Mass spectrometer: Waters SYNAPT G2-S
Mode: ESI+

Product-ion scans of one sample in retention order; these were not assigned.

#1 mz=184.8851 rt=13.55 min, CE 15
**++++ [>60%]** 157.062
**+++ [25-60%]** 101.950	108.767

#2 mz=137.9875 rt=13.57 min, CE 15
**++++ [>60%]** 134.956
**+++ [25-60%]** 100.959	101.001	106.101	109.889	116.939	127.113

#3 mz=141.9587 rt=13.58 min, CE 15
**++++ [>60%]** 126.540
**++ [5-25%]** 132.736	135.365
**+ [<5%]** 124.113

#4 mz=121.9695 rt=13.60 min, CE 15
**++++ [>60%]** 107.061
**+++ [25-60%]** 108.300

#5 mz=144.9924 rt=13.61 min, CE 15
**++++ [>60%]** 104.006	137.153

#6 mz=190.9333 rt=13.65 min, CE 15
**++++ [>60%]** 106.967	114.962	116.910	133.901	135.044	170.099	173.927

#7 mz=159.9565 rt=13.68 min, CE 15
**++++ [>60%]** 115.965

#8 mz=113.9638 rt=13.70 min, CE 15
**++++ [>60%]** 100.967	107.984
**+++ [25-60%]** 102.294

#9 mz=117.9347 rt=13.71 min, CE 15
**++++ [>60%]** 100.180	115.528

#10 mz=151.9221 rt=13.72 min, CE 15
**++++ [>60%]** 113.964
**+++ [25-60%]** 135.032
**++ [5-25%]** 123.962	128.093

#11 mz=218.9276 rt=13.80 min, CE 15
**++++ [>60%]** 115.056	132.919	136.934	141.932	150.916	151.917	190.116
**+++ [25-60%]** 120.955	133.912	147.084

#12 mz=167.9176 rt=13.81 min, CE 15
**++++ [>60%]** 130.967
**+++ [25-60%]** 112.956	155.235

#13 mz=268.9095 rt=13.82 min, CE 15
**++++ [>60%]** 132.904	168.924	189.881	210.884
**+++ [25-60%]** 130.050	143.861	149.907	187.861	211.878	216.941

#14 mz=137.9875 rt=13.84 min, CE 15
**++++ [>60%]** 134.834
**++ [5-25%]** 114.034	121.997	125.100	126.017	127.114	130.135

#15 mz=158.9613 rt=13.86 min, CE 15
**++++ [>60%]** 113.964	118.966	132.971	144.373

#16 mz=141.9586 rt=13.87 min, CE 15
**++++ [>60%]** 100.959	104.183	130.068	131.360

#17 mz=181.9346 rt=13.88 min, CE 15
**++++ [>60%]** 100.965	102.954	124.897	138.918	139.988
**+++ [25-60%]** 142.959

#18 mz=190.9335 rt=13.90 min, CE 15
**++++ [>60%]** 115.966	121.991	131.085	148.050	178.093	180.846
**+++ [25-60%]** 135.042	154.018	164.197	170.094

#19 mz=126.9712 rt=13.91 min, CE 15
**++++ [>60%]** 114.620

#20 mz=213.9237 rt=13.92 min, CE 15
**++++ [>60%]** 100.933	113.965	132.904
**+++ [25-60%]** 101.943	102.939	118.032	133.136	134.895	134.902	170.907

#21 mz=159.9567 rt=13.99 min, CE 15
**++++ [>60%]** 140.400
**+++ [25-60%]** 117.069	157.485

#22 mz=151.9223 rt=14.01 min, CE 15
**++++ [>60%]** 113.965

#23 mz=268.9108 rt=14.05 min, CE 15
**++++ [>60%]** 123.864	232.799
**+++ [25-60%]** 132.904	166.934	168.930
**++ [5-25%]** 149.907	150.912	150.916	209.938	212.869

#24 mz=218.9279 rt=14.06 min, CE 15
**++++ [>60%]** 115.054	132.906	133.912	150.917
**+++ [25-60%]** 100.932	118.921	139.918	145.100	150.036	164.971

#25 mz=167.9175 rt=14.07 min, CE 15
**++++ [>60%]** 152.011
**+++ [25-60%]** 166.066

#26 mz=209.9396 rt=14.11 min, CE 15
**++++ [>60%]** 132.903	149.908
**+++ [25-60%]** 185.930	206.822
**++ [5-25%]** 100.930	104.958	150.904	165.027	168.919	187.918

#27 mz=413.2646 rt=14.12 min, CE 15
**++++ [>60%]** 249.832	257.862	265.810	289.965	296.777	330.842	338.794	344.815	364.245	379.433

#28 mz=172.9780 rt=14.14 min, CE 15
**++++ [>60%]** 112.988

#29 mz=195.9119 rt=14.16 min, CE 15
**++++ [>60%]** 106.029	113.965	129.061	173.938
**+++ [25-60%]** 111.936	128.104	137.056	138.968	178.811	179.087

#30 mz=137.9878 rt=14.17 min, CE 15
**++++ [>60%]** 116.682
